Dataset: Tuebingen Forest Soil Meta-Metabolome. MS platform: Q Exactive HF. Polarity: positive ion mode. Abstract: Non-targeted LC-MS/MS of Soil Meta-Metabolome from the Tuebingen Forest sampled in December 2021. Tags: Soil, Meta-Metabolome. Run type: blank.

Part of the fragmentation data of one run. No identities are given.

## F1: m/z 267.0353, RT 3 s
57.0708; 0.087 / 69.0707; 0.092 / 73.0474; 1.000 / 81.0705; 0.081 / 91.0579; 0.600 / 95.0863; 0.073 / 105.0703; 0.047 / 109.1023; 0.045 /
161.0973; 0.046 / 209.1321; 0.045 / 222.9338; 0.071 / 225.0425; 0.052 / 225.1270; 0.092 / 227.0221; 0.056 / 229.0012; 0.227 / 240.9452; 0.053 /
248.9897; 0.058 / 250.9677; 0.068 / 251.0037; 0.057 / 252.9841; 0.131 / 265.0197; 0.137 / 267.0352; 0.140

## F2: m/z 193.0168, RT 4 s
57.0705; 0.652 / 67.0547; 0.365 / 73.0473; 0.510 / 81.0704; 0.500 / 83.0496; 0.336 / 83.0864; 0.360 / 93.0701; 0.635 / 95.0857; 0.799 /
105.0700; 0.495 / 107.0859; 0.545 / 109.1008; 0.636 / 119.0855; 0.514 / 121.1017; 0.503 / 127.8645; 0.312 / 133.1009; 0.672 / 135.1167; 0.420 /
149.0452; 0.648 / 149.0581; 0.488 / 149.0959; 0.538 / 151.0243; 0.312 / 167.0551; 1.000 / 193.0171; 0.390

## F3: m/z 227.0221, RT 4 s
55.0549; 0.543 / 57.0705; 1.000 / 69.0703; 0.824 / 71.0860; 0.622 / 83.0861; 0.654 / 87.0440; 0.366 / 117.0716; 0.376 / 129.0692; 0.517 /
131.0667; 0.375 / 157.1004; 0.401 / 173.1331; 0.373 / 209.8521; 0.396 / 227.0190; 0.532

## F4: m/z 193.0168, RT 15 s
57.0708; 0.419 / 69.0339; 0.412 / 73.0472; 0.466 / 81.0705; 0.655 / 83.0860; 0.432 / 93.0700; 0.681 / 95.0858; 0.838 / 104.0712; 0.535 /
105.0700; 0.560 / 107.0860; 0.418 / 109.1017; 0.657 / 119.0865; 0.546 / 121.1017; 0.530 / 123.0805; 0.580 / 123.1163; 0.443 / 133.1011; 0.456 /
135.1174; 0.727 / 149.0453; 0.596 / 149.0588; 0.519 / 167.0557; 1.000 / 175.1474; 0.440 / 193.0165; 0.632

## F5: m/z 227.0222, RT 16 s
55.0549; 0.650 / 57.0343; 0.377 / 57.0706; 0.727 / 69.0703; 1.000 / 71.0861; 0.570 / 72.0450; 0.393 / 81.0702; 0.464 / 83.0859; 0.653 /
89.9425; 0.371 / 95.0855; 0.447 / 97.1014; 0.438 / 123.1171; 0.386 / 185.1335; 0.544

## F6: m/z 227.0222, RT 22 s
55.0550; 0.577 / 57.0706; 1.000 / 69.0704; 0.873 / 71.0861; 0.399 / 72.0448; 0.503 / 83.0865; 0.379 / 95.0855; 0.400 / 97.1016; 0.536 /
109.1011; 0.402 / 143.0859; 0.360

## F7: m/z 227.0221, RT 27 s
55.0548; 0.368 / 57.0705; 1.000 / 69.0707; 0.863 / 71.0862; 0.401 / 83.0861; 0.703 / 85.1015; 0.367 / 97.1018; 0.405 / 100.0129; 0.307 /
107.0859; 0.320 / 116.1074; 0.416 / 131.0854; 0.356 / 159.0806; 0.336 / 159.1174; 0.341 / 173.1334; 0.357 / 195.8059; 0.321

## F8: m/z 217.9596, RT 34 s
57.0341; 0.055 / 73.0474; 0.147 / 81.0704; 0.036 / 91.0579; 0.225 / 109.1014; 0.038 / 119.0857; 0.033 / 133.1009; 0.030 / 135.0807; 0.030 /
161.1322; 0.036 / 176.9327; 0.190 / 177.9329; 0.032 / 194.9436; 1.000 / 195.9433; 0.145 / 196.9397; 0.127 / 198.0248; 0.049 / 200.0527; 0.110 /
203.1424; 0.042 / 212.9539; 0.075 / 217.9597; 0.198

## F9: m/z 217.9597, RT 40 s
57.0341; 0.082 / 57.0707; 0.040 / 69.0340; 0.048 / 73.0474; 0.130 / 81.0702; 0.039 / 91.0581; 0.141 / 95.0858; 0.037 / 107.0858; 0.042 /
121.1012; 0.039 / 131.0856; 0.039 / 152.0312; 0.054 / 172.9760; 0.042 / 176.9328; 0.154 / 177.9321; 0.045 / 194.9435; 1.000 / 195.9428; 0.144 /
196.9402; 0.103 / 198.0231; 0.055 / 200.0538; 0.172 / 203.1425; 0.055 / 212.9544; 0.042 / 217.9591; 0.226

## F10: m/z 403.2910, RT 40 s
74.0970; 1.000 / 176.0506; 0.054 / 218.2137; 0.145 / 218.2395; 0.187 / 303.3444; 0.070

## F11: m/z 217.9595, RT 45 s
57.0340; 0.054 / 73.0475; 0.155 / 81.0704; 0.038 / 86.0605; 0.038 / 90.9770; 0.051 / 91.0579; 0.156 / 105.0699; 0.039 / 107.0860; 0.038 /
119.0858; 0.044 / 121.1013; 0.047 / 152.0314; 0.063 / 161.0952; 0.036 / 176.9331; 0.180 / 194.9234; 0.059 / 194.9435; 1.000 / 195.9430; 0.182 /
196.9409; 0.123 / 200.0530; 0.208 / 203.1432; 0.059 / 205.1579; 0.042 / 212.9529; 0.077 / 217.9596; 0.219

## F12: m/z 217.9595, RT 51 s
57.0343; 0.045 / 57.0707; 0.035 / 69.0340; 0.030 / 73.0476; 0.129 / 90.9772; 0.061 / 91.0578; 0.107 / 105.0702; 0.031 / 147.1169; 0.035 /
152.0312; 0.061 / 161.1330; 0.040 / 176.9333; 0.201 / 194.9436; 1.000 / 195.9433; 0.161 / 196.9410; 0.148 / 198.0234; 0.032 / 200.0531; 0.201 /
203.1430; 0.040 / 212.9532; 0.091 / 217.9596; 0.200

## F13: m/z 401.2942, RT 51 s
74.0970; 1.000 / 75.1002; 0.043 / 147.1856; 0.036 / 153.0177; 0.034 / 183.1622; 0.099 / 218.2325; 0.118 / 218.2598; 0.113 / 307.0725; 0.037

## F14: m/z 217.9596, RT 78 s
57.0341; 0.057 / 73.0473; 0.095 / 90.9770; 0.044 / 91.0575; 0.081 / 109.1018; 0.044 / 152.0318; 0.035 / 176.9330; 0.184 / 194.9234; 0.055 /
194.9435; 1.000 / 195.9435; 0.210 / 196.9408; 0.121 / 198.0247; 0.043 / 200.0530; 0.151 / 203.1425; 0.043 / 204.1493; 0.030 / 212.9544; 0.059 /
217.9601; 0.217

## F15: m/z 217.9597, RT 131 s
57.0343; 0.058 / 69.0707; 0.037 / 73.0474; 0.093 / 86.0603; 0.046 / 90.9773; 0.068 / 91.0586; 0.053 / 93.0702; 0.034 / 95.0860; 0.039 /
119.0858; 0.035 / 133.1009; 0.040 / 159.1168; 0.043 / 161.1317; 0.043 / 176.9336; 0.211 / 194.9438; 1.000 / 195.9436; 0.131 / 196.9400; 0.112 /
198.0245; 0.045 / 200.0527; 0.149 / 203.1439; 0.067 / 205.1569; 0.037 / 212.9527; 0.071 / 217.9601; 0.179

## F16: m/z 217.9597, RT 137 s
57.0341; 0.042 / 57.0704; 0.046 / 73.0473; 0.126 / 86.0604; 0.045 / 90.9771; 0.108 / 91.0575; 0.114 / 109.1017; 0.035 / 119.0851; 0.041 /
174.9844; 0.052 / 175.1125; 0.038 / 175.1486; 0.050 / 176.9335; 0.162 / 194.9435; 1.000 / 195.9441; 0.153 / 196.9389; 0.095 / 198.0244; 0.052 /
200.0531; 0.161 / 203.1048; 0.040 / 203.1425; 0.065 / 205.1568; 0.037 / 212.9533; 0.083 / 217.9596; 0.192

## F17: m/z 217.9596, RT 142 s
55.0869; 0.043 / 57.0342; 0.091 / 57.0705; 0.055 / 73.0472; 0.152 / 86.0602; 0.042 / 90.9768; 0.106 / 91.0575; 0.108 / 95.0860; 0.047 /
107.0853; 0.042 / 109.1015; 0.041 / 145.1005; 0.051 / 152.0326; 0.051 / 161.1317; 0.042 / 176.9323; 0.141 / 194.9436; 1.000 / 195.9424; 0.132 /
196.9400; 0.108 / 198.0231; 0.065 / 200.0520; 0.146 / 203.1425; 0.106 / 212.9536; 0.071 / 217.9597; 0.214

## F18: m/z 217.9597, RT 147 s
57.0343; 0.045 / 73.0472; 0.105 / 86.0606; 0.041 / 90.9769; 0.131 / 91.0573; 0.120 / 161.1318; 0.038 / 174.9850; 0.066 / 175.1114; 0.034 /
176.9327; 0.221 / 194.9436; 1.000 / 195.9429; 0.113 / 196.9393; 0.142 / 198.0232; 0.059 / 200.0524; 0.115 / 203.1425; 0.080 / 212.9541; 0.089 /
214.9501; 0.042 / 217.9595; 0.190

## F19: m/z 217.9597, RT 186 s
57.0344; 0.079 / 73.0473; 0.108 / 86.0606; 0.053 / 90.9769; 0.145 / 91.0578; 0.100 / 106.0860; 0.054 / 133.1008; 0.062 / 174.9844; 0.099 /
176.9327; 0.157 / 194.9437; 1.000 / 195.9429; 0.177 / 196.9397; 0.148 / 198.0234; 0.062 / 200.0527; 0.165 / 203.1424; 0.132 / 212.9538; 0.061 /
217.9594; 0.238

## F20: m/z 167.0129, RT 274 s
57.0455; 0.047 / 80.9456; 0.066 / 81.0703; 0.034 / 84.9602; 1.000 / 92.0497; 0.044 / 102.9706; 0.110 / 107.0856; 0.048 / 116.9664; 0.180 /
128.9511; 0.050 / 139.9821; 0.198 / 143.9968; 0.039 / 144.9607; 0.073 / 146.9611; 0.037 / 154.9693; 0.046

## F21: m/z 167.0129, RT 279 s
57.0454; 0.039 / 80.9456; 0.047 / 84.9602; 1.000 / 92.0497; 0.035 / 102.9706; 0.096 / 107.0856; 0.033 / 116.9662; 0.160 / 128.9510; 0.050 /
139.9822; 0.161 / 144.9605; 0.056 / 154.9697; 0.044

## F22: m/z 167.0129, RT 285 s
57.0454; 0.041 / 70.0657; 0.031 / 80.9454; 0.048 / 84.9602; 1.000 / 92.0499; 0.042 / 102.9706; 0.101 / 107.0856; 0.035 / 116.9664; 0.179 /
125.9863; 0.031 / 128.9507; 0.054 / 139.9822; 0.181 / 144.9605; 0.061 / 154.9690; 0.036

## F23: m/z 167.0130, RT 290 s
57.0454; 0.035 / 80.9453; 0.043 / 81.0703; 0.031 / 84.9602; 1.000 / 92.0499; 0.035 / 93.0577; 0.035 / 102.9708; 0.099 / 107.0858; 0.049 /
116.9665; 0.169 / 125.9865; 0.033 / 128.9508; 0.045 / 139.9822; 0.145 / 144.9612; 0.067

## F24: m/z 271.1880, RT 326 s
60.9343; 0.052 / 69.0706; 0.065 / 74.0969; 0.087 / 88.0759; 0.114 / 90.9770; 0.124 / 93.9626; 0.048 / 95.0859; 0.083 / 106.0864; 0.067 /
107.0856; 0.060 / 109.1013; 0.054 / 149.0962; 0.056 / 177.1062; 0.049 / 201.1237; 0.053 / 271.1873; 1.000

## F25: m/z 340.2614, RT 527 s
57.0706; 0.123 / 74.0970; 1.000 / 75.1003; 0.046 / 98.9846; 0.419 / 155.0465; 0.037

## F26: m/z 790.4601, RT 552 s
74.0971; 0.041 / 77.0505; 0.046 / 693.4761; 1.000 / 694.4792; 0.527 / 695.4816; 0.101

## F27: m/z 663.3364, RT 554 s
57.0706; 0.035 / 74.0971; 0.129 / 89.0600; 0.090 / 129.9044; 0.032 / 133.0870; 0.046 / 153.8325; 0.035 / 208.8733; 0.031 / 303.3316; 0.090 /
510.1737; 0.031 / 543.3872; 0.199 / 544.3893; 0.075 / 649.7088; 0.035 / 663.3356; 1.000

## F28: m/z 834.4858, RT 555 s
81.9425; 0.036 / 737.5026; 1.000 / 738.5055; 0.456 / 739.5087; 0.106

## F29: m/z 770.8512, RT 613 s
74.0967; 0.047 / 80.9484; 0.043 / 90.9771; 0.718 / 158.9641; 0.589 / 216.9226; 0.032 / 226.9514; 1.000 / 227.9549; 0.044 / 294.9379; 0.034 /
362.9270; 0.091

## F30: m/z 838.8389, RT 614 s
74.0970; 0.051 / 80.9484; 0.036 / 90.9771; 0.568 / 129.9877; 0.032 / 158.9640; 0.565 / 216.7988; 0.043 / 216.8244; 0.166 / 226.9514; 1.000 /
294.9381; 0.048 / 303.3233; 0.039 / 362.9255; 0.159 / 430.9108; 0.056

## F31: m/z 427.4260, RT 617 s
57.0707; 0.030 / 74.0970; 0.264 / 90.9771; 1.000 / 158.9641; 0.516 / 217.1594; 0.043 / 226.9514; 0.242

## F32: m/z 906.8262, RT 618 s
74.0968; 0.035 / 90.9772; 0.500 / 129.9879; 0.038 / 158.9641; 0.462 / 216.9214; 0.033 / 226.9515; 1.000 / 226.9772; 0.046 / 227.9542; 0.041 /
294.9388; 0.068 / 362.9266; 0.187 / 430.9152; 0.099

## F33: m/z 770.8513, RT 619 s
74.0972; 0.101 / 80.9485; 0.038 / 90.9771; 0.650 / 129.9875; 0.034 / 158.9641; 0.598 / 226.9515; 1.000 / 227.9546; 0.035 / 362.9272; 0.094

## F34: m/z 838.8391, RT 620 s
74.0970; 0.115 / 80.9483; 0.032 / 90.9771; 0.527 / 129.9877; 0.032 / 158.9641; 0.470 / 216.9237; 0.037 / 226.9514; 1.000 / 226.9770; 0.034 /
294.9391; 0.046 / 362.9263; 0.157 / 430.9129; 0.043

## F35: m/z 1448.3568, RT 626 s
160.9232; 0.047 / 161.0340; 0.049 / 161.0476; 0.024 / 161.1456; 0.039 / 167.0556; 0.031 / 225.0428; 0.027 / 226.9502; 0.032 / 285.0100; 0.052 /
286.0104; 0.022 / 287.0078; 0.047 / 299.0626; 0.046 / 301.0600; 0.031 / 327.2294; 0.027 / 355.0718; 0.025 / 356.0720; 0.029 / 357.0688; 0.040 /
359.0304; 0.049 / 360.0262; 0.024 / 361.0261; 0.036 / 362.0277; 0.028 / 1411.7441; 0.018 / 1448.3590; 1.000

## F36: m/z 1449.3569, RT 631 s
161.0343; 0.046 / 161.1450; 0.033 / 216.9917; 0.089 / 225.0422; 0.013 / 285.0108; 0.019 / 287.0104; 0.012 / 299.0621; 0.020 / 300.0655; 0.015 /
301.0611; 0.019 / 303.3125; 0.010 / 355.0697; 0.013 / 356.0716; 0.016 / 357.0677; 0.015 / 358.0717; 0.013 / 359.0243; 0.011 / 360.0290; 0.018 /
361.0279; 0.018 / 362.3235; 0.009 / 1171.8960; 0.011 / 1434.3530; 0.011 / 1435.3160; 0.011 / 1449.3583; 1.000

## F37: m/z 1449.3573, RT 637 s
161.0342; 0.048 / 161.0508; 0.014 / 161.1449; 0.033 / 167.0550; 0.017 / 216.9779; 0.027 / 217.0043; 0.038 / 285.0123; 0.021 / 286.0097; 0.014 /
287.0086; 0.020 / 299.0632; 0.028 / 300.0639; 0.015 / 301.0593; 0.017 / 303.3156; 0.011 / 355.0704; 0.010 / 356.0702; 0.016 / 357.0686; 0.014 /
359.0280; 0.014 / 360.0295; 0.011 / 361.0279; 0.017 / 362.0264; 0.012 / 362.3233; 0.011 / 1449.3577; 1.000

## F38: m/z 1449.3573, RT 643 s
161.0342; 0.045 / 161.0504; 0.007 / 161.1451; 0.038 / 167.0548; 0.006 / 217.0505; 0.026 / 217.0771; 0.016 / 285.0106; 0.017 / 286.0122; 0.009 /
287.0086; 0.014 / 299.0630; 0.010 / 300.0633; 0.009 / 301.0606; 0.012 / 303.3310; 0.009 / 356.0728; 0.007 / 357.0690; 0.013 / 358.0693; 0.007 /
361.0288; 0.013 / 362.0283; 0.010 / 362.3216; 0.009 / 362.8206; 0.008 / 1434.3304; 0.010 / 1449.3577; 1.000

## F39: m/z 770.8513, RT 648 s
57.0705; 0.061 / 71.0863; 0.039 / 73.0290; 0.032 / 74.0970; 0.290 / 90.9771; 0.648 / 129.9874; 0.105 / 158.9640; 0.566 / 226.9512; 1.000 /
265.9636; 0.038 / 294.9388; 0.039 / 303.3398; 0.077 / 362.9260; 0.077 / 370.4290; 0.032

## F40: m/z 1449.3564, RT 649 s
161.0341; 0.047 / 161.1453; 0.038 / 167.0553; 0.017 / 217.0585; 0.044 / 225.0432; 0.010 / 226.9518; 0.023 / 285.0103; 0.023 / 286.0116; 0.012 /
287.0085; 0.015 / 288.0066; 0.010 / 299.0620; 0.015 / 301.0607; 0.016 / 303.3437; 0.011 / 355.0722; 0.017 / 356.0729; 0.011 / 357.0682; 0.020 /
359.0280; 0.012 / 360.0280; 0.014 / 361.0289; 0.016 / 362.0299; 0.010 / 1434.3435; 0.012 / 1449.3568; 1.000

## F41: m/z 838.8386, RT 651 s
74.0970; 0.695 / 75.0999; 0.034 / 90.9771; 0.504 / 129.9877; 0.070 / 158.9641; 0.581 / 226.9514; 1.000 / 227.9550; 0.037 / 265.9638; 0.039 /
294.9380; 0.046 / 303.3417; 0.125 / 362.9265; 0.194 / 430.9131; 0.056 / 722.5023; 0.031

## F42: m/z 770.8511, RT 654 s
57.0706; 0.036 / 74.0969; 0.159 / 90.9771; 0.672 / 129.9873; 0.052 / 158.9641; 0.616 / 226.9514; 1.000 / 226.9772; 0.034 / 227.9545; 0.031 /
265.9626; 0.045 / 294.9393; 0.032 / 303.3404; 0.042 / 362.9274; 0.101

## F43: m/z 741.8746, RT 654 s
57.0706; 0.101 / 62.9824; 0.127 / 74.0970; 0.449 / 90.9771; 0.692 / 129.9876; 1.000 / 158.9642; 0.564 / 197.9754; 0.238 / 226.9512; 0.717 /
265.9621; 0.915 / 266.9633; 0.065 / 303.3319; 0.085

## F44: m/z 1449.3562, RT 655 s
161.0342; 0.046 / 161.1451; 0.035 / 167.0560; 0.015 / 217.0579; 0.040 / 225.0434; 0.011 / 226.9521; 0.029 / 285.0076; 0.020 / 286.0112; 0.015 /
287.0098; 0.016 / 299.0638; 0.015 / 300.0630; 0.012 / 301.0609; 0.018 / 302.0598; 0.010 / 355.0712; 0.013 / 356.0724; 0.010 / 357.0708; 0.017 /
358.0707; 0.014 / 359.0304; 0.017 / 360.0315; 0.010 / 361.0262; 0.016 / 1434.3444; 0.011 / 1449.3578; 1.000

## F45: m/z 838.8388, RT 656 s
74.0970; 0.557 / 90.9771; 0.491 / 129.9879; 0.065 / 158.9640; 0.551 / 216.9839; 0.131 / 217.0097; 0.049 / 226.9514; 1.000 / 227.9542; 0.044 /
283.2650; 0.030 / 294.9384; 0.057 / 362.9273; 0.188

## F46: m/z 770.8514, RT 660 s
57.0705; 0.040 / 74.0972; 0.128 / 90.9771; 0.644 / 129.9877; 0.067 / 158.9642; 0.534 / 226.9514; 1.000 / 226.9776; 0.033 / 227.9557; 0.033 /
294.9394; 0.032 / 303.3153; 0.037 / 362.9260; 0.095

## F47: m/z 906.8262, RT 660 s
72.9244; 0.033 / 74.0971; 0.335 / 90.9772; 0.499 / 91.0580; 0.044 / 129.9881; 0.076 / 158.9642; 0.507 / 226.9516; 1.000 / 227.9542; 0.047 /
265.9614; 0.046 / 294.9396; 0.056 / 335.3501; 0.031 / 362.2663; 0.047 / 362.9268; 0.244 / 430.9139; 0.064 / 567.4769; 0.056

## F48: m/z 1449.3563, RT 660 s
161.0338; 0.045 / 161.0503; 0.012 / 161.1449; 0.033 / 167.0557; 0.018 / 219.8532; 0.019 / 225.0426; 0.014 / 226.9520; 0.032 / 285.0089; 0.027 /
287.0085; 0.018 / 299.0624; 0.022 / 300.0636; 0.016 / 301.0604; 0.019 / 356.0708; 0.012 / 357.0683; 0.021 / 358.0670; 0.012 / 359.0276; 0.013 /
360.0294; 0.010 / 361.0284; 0.020 / 362.3213; 0.010 / 1434.3237; 0.015 / 1435.3253; 0.016 / 1449.3571; 1.000

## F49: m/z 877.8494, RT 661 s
62.9822; 0.067 / 74.0970; 1.000 / 90.9773; 0.462 / 129.9877; 0.657 / 130.9907; 0.061 / 158.9647; 0.339 / 197.9750; 0.096 / 226.9514; 0.823 /
265.9626; 0.750 / 294.9366; 0.069 / 362.9256; 0.076 / 401.9373; 0.097

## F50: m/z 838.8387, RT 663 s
74.0971; 0.720 / 90.9772; 0.457 / 129.9876; 0.079 / 158.9642; 0.548 / 226.9515; 1.000 / 226.9772; 0.040 / 265.9622; 0.044 / 294.9387; 0.077 /
303.3135; 0.091 / 303.3576; 0.051 / 362.9277; 0.187 / 430.9139; 0.067

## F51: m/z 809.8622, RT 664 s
62.9824; 0.084 / 74.0971; 0.528 / 90.9771; 0.852 / 118.9318; 0.061 / 129.9877; 1.000 / 158.9642; 0.535 / 197.9748; 0.237 / 219.1183; 0.281 /
226.9516; 0.834 / 265.9623; 0.997 / 266.9670; 0.086 / 303.3255; 0.079 / 401.9384; 0.122

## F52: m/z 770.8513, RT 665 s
57.0706; 0.033 / 74.0971; 0.130 / 90.9772; 0.656 / 129.9874; 0.058 / 158.9641; 0.544 / 226.9514; 1.000 / 227.9545; 0.040 / 265.9620; 0.039 /
303.3402; 0.030 / 362.9243; 0.081

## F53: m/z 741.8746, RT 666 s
57.0706; 0.097 / 62.9825; 0.079 / 74.0971; 0.348 / 90.9772; 0.781 / 100.0775; 0.044 / 129.9877; 1.000 / 158.9641; 0.520 / 197.9758; 0.239 /
198.9559; 0.078 / 226.9516; 0.757 / 265.9626; 0.885 / 266.9649; 0.107 / 303.3180; 0.067

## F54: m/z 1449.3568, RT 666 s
158.9640; 0.013 / 161.0338; 0.045 / 161.1451; 0.038 / 167.0553; 0.019 / 217.0415; 0.016 / 217.0685; 0.024 / 226.9515; 0.025 / 285.0094; 0.024 /
286.0106; 0.015 / 287.0076; 0.023 / 299.0620; 0.023 / 300.0633; 0.014 / 301.0604; 0.021 / 303.3428; 0.011 / 355.0706; 0.013 / 356.0712; 0.012 /
357.0688; 0.023 / 359.0284; 0.015 / 360.0295; 0.015 / 361.0266; 0.026 / 1434.3379; 0.011 / 1449.3572; 1.000

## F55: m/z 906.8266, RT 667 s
74.0970; 0.287 / 90.9772; 0.465 / 91.0581; 0.033 / 97.9138; 0.032 / 105.0016; 0.033 / 129.9875; 0.048 / 158.9642; 0.521 / 226.9515; 1.000 /
227.9547; 0.034 / 265.9611; 0.078 / 294.9393; 0.057 / 303.3220; 0.052 / 362.2643; 0.037 / 362.9274; 0.214 / 425.4917; 0.032 / 430.9142; 0.069 /
438.6514; 0.031 / 567.4780; 0.057 / 799.5652; 0.031

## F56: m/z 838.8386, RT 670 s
74.0970; 0.488 / 90.9771; 0.527 / 129.9878; 0.062 / 158.9641; 0.531 / 226.9514; 1.000 / 226.9773; 0.042 / 227.9550; 0.040 / 265.9617; 0.055 /
294.9395; 0.046 / 362.9261; 0.184 / 430.9139; 0.031

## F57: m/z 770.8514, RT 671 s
74.0970; 0.105 / 90.9771; 0.629 / 129.9868; 0.033 / 158.9642; 0.587 / 226.9514; 1.000 / 226.9772; 0.036 / 227.9544; 0.036 / 294.9378; 0.033 /
362.9256; 0.103

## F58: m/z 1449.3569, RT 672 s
161.0339; 0.048 / 161.1449; 0.034 / 167.0559; 0.023 / 217.0547; 0.039 / 226.9507; 0.038 / 285.0076; 0.021 / 286.0108; 0.016 / 287.0079; 0.026 /
299.0612; 0.025 / 300.0648; 0.012 / 301.0592; 0.017 / 355.0706; 0.014 / 356.0732; 0.013 / 357.0678; 0.025 / 359.0297; 0.014 / 360.0299; 0.014 /
361.0254; 0.024 / 362.0272; 0.013 / 362.3178; 0.011 / 362.9260; 0.013 / 1435.3282; 0.011 / 1449.3566; 1.000

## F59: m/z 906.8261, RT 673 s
74.0970; 0.218 / 90.9771; 0.442 / 129.9875; 0.064 / 158.9642; 0.500 / 226.9513; 1.000 / 226.9771; 0.034 / 227.9547; 0.041 / 265.9637; 0.044 /
294.9377; 0.057 / 362.9259; 0.223 / 430.9132; 0.057 / 567.4719; 0.039

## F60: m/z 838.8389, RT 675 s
74.0970; 0.392 / 90.9771; 0.492 / 129.9878; 0.037 / 158.9641; 0.512 / 218.0569; 0.069 / 226.9514; 1.000 / 227.9543; 0.039 / 265.9618; 0.032 /
294.9388; 0.041 / 362.9260; 0.158 / 430.9129; 0.055
